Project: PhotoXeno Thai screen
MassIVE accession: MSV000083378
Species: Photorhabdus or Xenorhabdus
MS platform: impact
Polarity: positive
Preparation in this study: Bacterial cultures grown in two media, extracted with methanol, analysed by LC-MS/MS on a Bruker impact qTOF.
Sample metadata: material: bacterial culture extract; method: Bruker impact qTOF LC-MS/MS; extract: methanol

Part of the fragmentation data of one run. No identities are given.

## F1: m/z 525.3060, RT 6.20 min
131.0696|7%, 133.0851|100%, 177.1123|42%, 195.1228|9%, 221.1379|11%, 239.1483|7%, 283.1743|7%, 327.2022|6%, 371.2273|7%, 525.3087|14%

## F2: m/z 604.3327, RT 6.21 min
102.0661|21%, 124.0791|26%, 133.0853|100%, 155.0988|26%, 177.1123|47%, 199.1250|20%, 221.1381|23%, 243.1515|21%, 265.1640|11%, 588.2285|12%

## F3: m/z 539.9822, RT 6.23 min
131.0697|7%, 133.0850|100%, 175.0961|6%, 177.1121|38%, 195.1226|6%, 221.1382|9%, 239.1489|7%, 283.1752|7%, 327.2014|7%, 539.9841|16%

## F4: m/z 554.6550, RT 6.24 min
113.0586|7%, 131.0697|7%, 133.0851|100%, 134.0885|6%, 175.0962|6%, 177.1120|38%, 221.1386|10%, 283.1756|6%, 327.2008|7%, 554.6597|12%

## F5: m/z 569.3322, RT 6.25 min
131.0702|6%, 133.0853|100%, 134.0886|8%, 155.0975|5%, 177.1119|37%, 221.1380|10%, 239.1485|6%, 283.1746|7%, 371.2276|6%, 415.2548|5%

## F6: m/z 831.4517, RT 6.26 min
131.0697|9%, 133.0851|82%, 134.0886|7%, 175.0966|7%, 177.1121|34%, 221.1399|6%, 371.2263|5%, 828.9734|7%, 829.4790|5%, 831.4536|100%

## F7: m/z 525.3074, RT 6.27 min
124.0786|14%, 133.0851|100%, 175.0963|13%, 177.1119|45%, 221.1388|17%, 239.1504|13%, 273.1093|41%, 283.1768|13%, 523.2839|9%, 525.3062|14%

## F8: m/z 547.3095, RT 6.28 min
133.0854|100%, 144.0771|16%, 166.0913|13%, 177.1114|42%, 221.1394|13%, 437.2358|15%, 481.2646|17%, 525.2849|15%, 544.3686|26%, 545.2892|14%

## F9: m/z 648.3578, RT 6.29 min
102.0661|17%, 124.0798|19%, 133.0849|100%, 146.0931|16%, 155.0981|27%, 177.1120|55%, 199.1260|19%, 221.1387|21%, 243.1512|9%, 648.3603|49%

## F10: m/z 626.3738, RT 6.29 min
102.0662|13%, 124.0801|14%, 130.0492|25%, 133.0852|100%, 177.1125|42%, 179.0480|24%, 185.0966|30%, 314.1370|15%, 417.1483|46%, 492.1817|35%

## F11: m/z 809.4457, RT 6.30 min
131.0690|15%, 133.0853|100%, 155.0977|10%, 175.0985|16%, 177.1131|37%, 243.1247|8%, 279.1328|25%, 489.2739|20%, 536.3817|11%, 809.4387|20%

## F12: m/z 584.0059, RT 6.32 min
113.0587|5%, 131.0693|8%, 133.0851|100%, 134.0889|6%, 177.1120|42%, 221.1385|11%, 239.1489|7%, 283.1754|6%, 327.2019|5%, 584.0095|11%

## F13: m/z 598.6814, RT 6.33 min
131.0691|9%, 133.0850|100%, 166.0897|8%, 175.0958|6%, 177.1120|43%, 221.1375|11%, 239.1483|6%, 371.2269|7%, 415.2531|7%, 437.2362|7%

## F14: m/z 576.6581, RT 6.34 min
133.0853|100%, 166.0901|10%, 177.1126|43%, 221.1377|13%, 283.1758|11%, 305.1581|9%, 393.2115|8%, 525.2873|11%, 569.3148|11%, 574.6381|9%

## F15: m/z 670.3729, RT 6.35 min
102.0664|21%, 124.0796|18%, 133.0851|100%, 155.0981|18%, 177.1122|50%, 199.1255|22%, 221.1385|21%, 243.1531|12%, 265.1653|13%, 670.3747|27%

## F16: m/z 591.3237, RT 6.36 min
131.0696|10%, 133.0850|100%, 177.1123|49%, 188.1018|11%, 221.1383|15%, 481.2592|11%, 525.2870|10%, 589.3140|16%, 589.6487|15%, 591.3220|58%

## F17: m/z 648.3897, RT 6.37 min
131.0695|12%, 133.0858|100%, 177.1117|41%, 199.1256|15%, 221.1387|11%, 271.1317|16%, 437.2352|11%, 605.9946|12%, 606.3246|17%, 606.6675|14%

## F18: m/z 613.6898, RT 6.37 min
113.0577|5%, 131.0701|11%, 133.0851|100%, 144.0778|5%, 177.1119|45%, 221.1387|12%, 265.1644|6%, 287.1469|5%, 327.2020|6%, 371.2274|8%

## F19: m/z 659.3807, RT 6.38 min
131.0702|16%, 133.0854|100%, 134.0873|21%, 177.1124|24%, 188.1027|21%, 271.1350|14%, 320.1891|21%, 326.2426|21%, 439.3261|20%, 481.2633|17%

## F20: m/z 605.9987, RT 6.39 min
133.0850|100%, 134.0889|11%, 144.0767|10%, 177.1113|46%, 221.1396|12%, 265.1648|12%, 271.1331|28%, 344.0663|12%, 604.3248|13%, 605.9969|53%

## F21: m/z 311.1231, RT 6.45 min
105.0323|100%, 107.0725|44%, 132.0678|44%, 133.0752|70%, 135.1152|69%, 195.0949|46%, 223.1313|60%, 270.1496|60%, 291.2055|63%, 311.1238|42%

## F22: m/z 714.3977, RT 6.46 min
102.0653|22%, 117.0911|10%, 124.0795|16%, 133.0852|100%, 155.0984|25%, 177.1124|56%, 199.1249|14%, 221.1394|24%, 271.1323|14%, 714.3998|34%

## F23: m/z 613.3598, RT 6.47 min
113.0576|8%, 124.0804|8%, 133.0855|100%, 177.1124|37%, 199.1228|9%, 221.1380|15%, 325.1761|15%, 326.1730|19%, 327.1976|9%, 329.1360|12%

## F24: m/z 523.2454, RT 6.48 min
102.0668|27%, 133.0854|100%, 144.0768|34%, 166.0902|26%, 177.1127|45%, 241.1220|79%, 271.1335|27%, 273.1086|41%, 281.1180|24%, 505.2391|23%

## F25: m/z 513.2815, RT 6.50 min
102.0664|12%, 124.0798|14%, 133.0851|38%, 144.0762|21%, 166.0898|25%, 177.1122|21%, 188.1030|16%, 210.1160|14%, 221.1380|13%, 513.2819|100%

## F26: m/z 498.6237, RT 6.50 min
102.0662|39%, 124.0800|29%, 133.0854|100%, 144.0759|37%, 155.0980|32%, 166.0903|51%, 177.1122|73%, 188.1028|39%, 210.1158|35%, 221.1379|30%

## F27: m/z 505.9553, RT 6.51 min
102.0662|36%, 124.0798|40%, 133.0851|100%, 146.0928|24%, 155.0985|49%, 168.1067|12%, 177.1121|59%, 199.1251|29%, 221.1383|31%, 243.1506|13%

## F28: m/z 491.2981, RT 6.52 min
102.0662|30%, 124.0794|45%, 133.0850|100%, 146.0928|20%, 155.0984|41%, 177.1117|62%, 199.1249|31%, 221.1384|23%, 459.1928|15%, 487.1856|14%

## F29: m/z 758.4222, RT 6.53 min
102.0659|14%, 124.0801|16%, 133.0847|100%, 146.0943|10%, 155.0986|16%, 177.1126|43%, 199.1247|13%, 221.1370|20%, 265.1645|9%, 758.4266|49%

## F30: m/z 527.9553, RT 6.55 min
102.0662|27%, 124.0797|27%, 133.0848|100%, 144.0763|37%, 155.0982|28%, 166.0900|47%, 177.1120|56%, 188.1032|38%, 221.1384|28%, 527.9579|62%

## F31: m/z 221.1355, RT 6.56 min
95.0839|41%, 105.0328|49%, 105.0695|100%, 111.0452|30%, 132.9564|46%, 134.9548|83%, 136.0229|41%, 149.0049|37%, 173.0545|29%, 196.0052|58%

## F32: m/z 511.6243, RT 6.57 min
102.0661|28%, 124.0797|24%, 133.0850|100%, 144.0772|46%, 155.0985|31%, 166.0895|39%, 177.1123|62%, 188.1030|22%, 221.1383|21%, 265.1660|20%

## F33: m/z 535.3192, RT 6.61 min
102.0662|39%, 124.0797|40%, 133.0852|100%, 146.0931|24%, 155.0985|50%, 177.1121|77%, 199.1252|36%, 221.1383|44%, 243.1514|19%, 265.1649|16%

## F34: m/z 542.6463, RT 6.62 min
102.0660|29%, 124.0800|27%, 133.0852|100%, 144.0761|51%, 155.0983|26%, 166.0902|38%, 177.1119|59%, 188.1032|40%, 210.1163|30%, 221.1391|32%

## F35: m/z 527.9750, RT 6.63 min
102.0660|33%, 124.0796|33%, 133.0855|100%, 144.0757|20%, 155.0982|23%, 166.0904|23%, 177.1128|42%, 188.1033|21%, 199.1258|21%, 221.1395|17%

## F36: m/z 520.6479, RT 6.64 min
102.0668|25%, 124.0804|49%, 133.0857|96%, 155.0980|78%, 177.1117|100%, 199.1263|46%, 221.1373|40%, 243.1506|20%, 349.2046|29%, 471.2382|20%

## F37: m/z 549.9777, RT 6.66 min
102.0662|34%, 124.0795|37%, 133.0851|100%, 146.0934|24%, 155.0988|46%, 177.1124|74%, 199.1250|33%, 221.1384|35%, 243.1524|16%, 265.1647|13%

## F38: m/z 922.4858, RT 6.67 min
159.0916|2%, 301.1550|1%, 318.1812|1%, 620.8314|1%, 621.3331|1%, 865.4460|3%, 865.9461|3%, 866.4487|2%, 866.9512|1%, 922.4861|100%

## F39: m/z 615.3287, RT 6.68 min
120.0798|65%, 132.1011|9%, 159.0916|15%, 301.1549|8%, 318.1815|15%, 605.6671|8%, 606.0008|8%, 609.3248|7%, 609.6569|6%, 615.3323|100%

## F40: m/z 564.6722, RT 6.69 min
102.0660|33%, 124.0798|34%, 133.0851|100%, 146.0930|21%, 155.0983|41%, 177.1121|61%, 199.1252|30%, 221.1381|32%, 243.1511|19%, 265.1645|14%

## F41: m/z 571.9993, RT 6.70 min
124.0796|27%, 133.0851|100%, 144.0761|42%, 146.0934|22%, 155.0981|24%, 166.0901|34%, 177.1115|46%, 188.1031|29%, 221.1379|31%, 254.1430|24%

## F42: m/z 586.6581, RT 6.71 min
102.0660|26%, 124.0793|29%, 133.0850|100%, 144.0761|41%, 166.0896|49%, 177.1121|60%, 188.1032|41%, 210.1155|28%, 221.1380|34%, 586.6583|63%

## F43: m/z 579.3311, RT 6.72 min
102.0660|27%, 124.0799|38%, 133.0852|100%, 146.0930|27%, 155.0986|44%, 177.1120|68%, 199.1251|33%, 221.1384|41%, 243.1516|19%, 265.1642|19%

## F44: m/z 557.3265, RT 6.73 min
124.0802|36%, 133.0849|100%, 144.0769|25%, 155.0988|40%, 166.0894|28%, 177.1120|52%, 260.1280|39%, 298.0837|31%, 299.1617|25%, 310.2128|23%

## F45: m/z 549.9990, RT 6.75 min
102.0662|32%, 124.0800|90%, 133.0854|89%, 146.0926|100%, 155.0978|26%, 177.1120|96%, 199.1259|43%, 221.1373|49%, 243.1494|30%, 350.1883|22%

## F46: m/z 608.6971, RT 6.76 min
102.0663|31%, 124.0797|36%, 133.0851|100%, 146.0931|25%, 155.0983|45%, 177.1123|71%, 199.1250|32%, 221.1383|39%, 243.1511|24%, 265.1642|20%

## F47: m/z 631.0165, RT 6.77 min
133.0852|45%, 144.0762|21%, 166.0901|25%, 177.1124|25%, 188.1029|22%, 210.1162|18%, 221.1384|13%, 232.1297|15%, 629.0328|14%, 631.0195|100%

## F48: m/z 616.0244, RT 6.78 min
102.0666|23%, 124.0799|22%, 133.0852|100%, 144.0764|37%, 166.0901|38%, 177.1121|47%, 188.1029|39%, 199.1246|20%, 210.1170|25%, 221.1384|28%

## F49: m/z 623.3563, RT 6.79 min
102.0661|29%, 124.0797|31%, 133.0852|100%, 146.0931|22%, 155.0984|43%, 177.1122|60%, 199.1251|28%, 221.1382|36%, 243.1511|19%, 265.1646|16%

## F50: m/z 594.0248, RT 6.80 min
102.0661|38%, 124.0791|31%, 133.0854|100%, 146.0938|36%, 155.0980|41%, 168.1082|19%, 177.1119|76%, 199.1249|35%, 221.1381|36%, 265.1645|23%

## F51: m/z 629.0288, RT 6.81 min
124.0798|26%, 133.0850|100%, 144.0761|35%, 155.0984|23%, 166.0899|38%, 177.1121|52%, 188.1025|39%, 210.1160|23%, 221.1383|30%, 232.1292|21%

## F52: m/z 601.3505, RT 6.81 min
102.0658|35%, 124.0793|23%, 133.0854|100%, 144.0764|35%, 145.0724|23%, 155.0978|22%, 166.0887|36%, 177.1126|76%, 188.1036|30%, 199.1249|22%

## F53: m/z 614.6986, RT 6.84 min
102.0664|46%, 120.0795|19%, 123.0598|32%, 124.0787|30%, 133.0844|100%, 144.0768|27%, 145.0722|21%, 146.0942|20%, 166.0910|25%, 177.1116|28%

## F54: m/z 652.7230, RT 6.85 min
102.0663|24%, 124.0799|29%, 133.0852|100%, 146.0931|19%, 155.0980|33%, 177.1124|65%, 199.1254|30%, 221.1386|36%, 243.1516|18%, 265.1646|21%

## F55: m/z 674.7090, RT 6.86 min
133.0852|57%, 144.0763|22%, 166.0900|32%, 177.1122|34%, 188.1033|26%, 210.1165|20%, 221.1382|21%, 232.1293|15%, 254.1434|13%, 674.7107|100%

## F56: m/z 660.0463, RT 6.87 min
124.0800|26%, 133.0851|100%, 144.0762|45%, 155.0983|29%, 166.0900|33%, 177.1121|57%, 188.1029|39%, 210.1156|24%, 221.1383|24%, 660.0375|66%

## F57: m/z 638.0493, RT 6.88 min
102.0659|33%, 124.0790|31%, 133.0858|100%, 144.0771|14%, 146.0929|18%, 155.0979|30%, 177.1123|69%, 199.1243|20%, 221.1389|37%, 243.1521|22%

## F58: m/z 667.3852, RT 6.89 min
102.0661|26%, 124.0799|30%, 133.0850|100%, 146.0932|20%, 155.0984|39%, 177.1118|65%, 199.1251|27%, 221.1384|42%, 243.1513|21%, 265.1646|14%

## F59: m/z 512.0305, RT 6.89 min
102.0663|49%, 124.0798|49%, 133.0851|100%, 146.0930|34%, 155.0982|33%, 168.1066|14%, 177.1120|59%, 199.1252|24%, 221.1381|27%, 243.1511|10%

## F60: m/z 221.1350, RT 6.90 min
108.0663|37%, 117.0692|44%, 120.0796|42%, 121.0731|51%, 128.0636|43%, 134.9550|100%, 137.0047|39%, 149.0718|46%, 163.1221|45%, 167.0813|49%
